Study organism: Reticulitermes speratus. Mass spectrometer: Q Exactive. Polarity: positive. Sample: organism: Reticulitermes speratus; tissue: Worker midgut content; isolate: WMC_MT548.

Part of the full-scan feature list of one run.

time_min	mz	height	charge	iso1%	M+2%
31.77	902.5281	4.0e4	-	-	-
31.77	831.4979	3.8e4	-	-	-
31.77	336.8436	2.8e4	-	-	-
31.77	252.2170	2.7e4	-	-	-
31.77	394.3528	2.7e4	-	-	-
31.80	790.5597	1.0e5	1	32	-
31.80	810.5922	5.4e4	-	-	-
31.80	888.5111	4.1e4	-	-	-
31.80	833.2420	2.3e4	1	83	-
31.80	332.0683	2.3e4	-	-	-
31.84	814.5219	1.0e5	-	-	-
31.84	455.4095	7.0e4	-	-	-
31.84	289.0627	2.5e4	-	-	-
31.87	830.4946	9.1e4	-	-	-
31.87	715.5106	7.4e4	-	-	-
31.87	472.4363	6.9e4	1	39	-
31.87	787.5619	4.2e4	-	-	-
31.87	336.0081	4.0e4	-	-	-
31.87	714.5421	3.4e4	-	-	-
31.87	704.4591	2.4e4	-	-	-
31.87	263.2368	2.4e4	-	-	-
31.87	236.1727	2.3e4	-	-	-
31.90	362.9909	1.1e5	-	-	-
31.90	378.9780	5.1e4	-	-	-
31.90	377.0185	3.8e4	-	-	-
31.90	513.8426	3.2e4	-	-	-
31.90	350.9823	3.1e4	-	-	-
31.90	370.3551	2.6e4	-	-	-
31.90	574.9033	2.5e4	-	-	-
31.90	794.3258	2.4e4	-	-	-
31.90	441.8886	2.3e4	-	-	-
31.94	890.5764	1.5e5	1	40	-
31.94	856.5700	7.2e4	1	66	-
31.94	369.3518	5.7e4	-	-	-
31.94	780.5769	5.1e4	-	-	-
31.94	895.5317	3.9e4	-	-	-
31.94	258.8993	3.6e4	-	-	-
31.94	422.2901	3.1e4	-	-	-
31.94	343.2843	3.0e4	-	-	-
31.94	304.1956	2.9e4	-	-	-
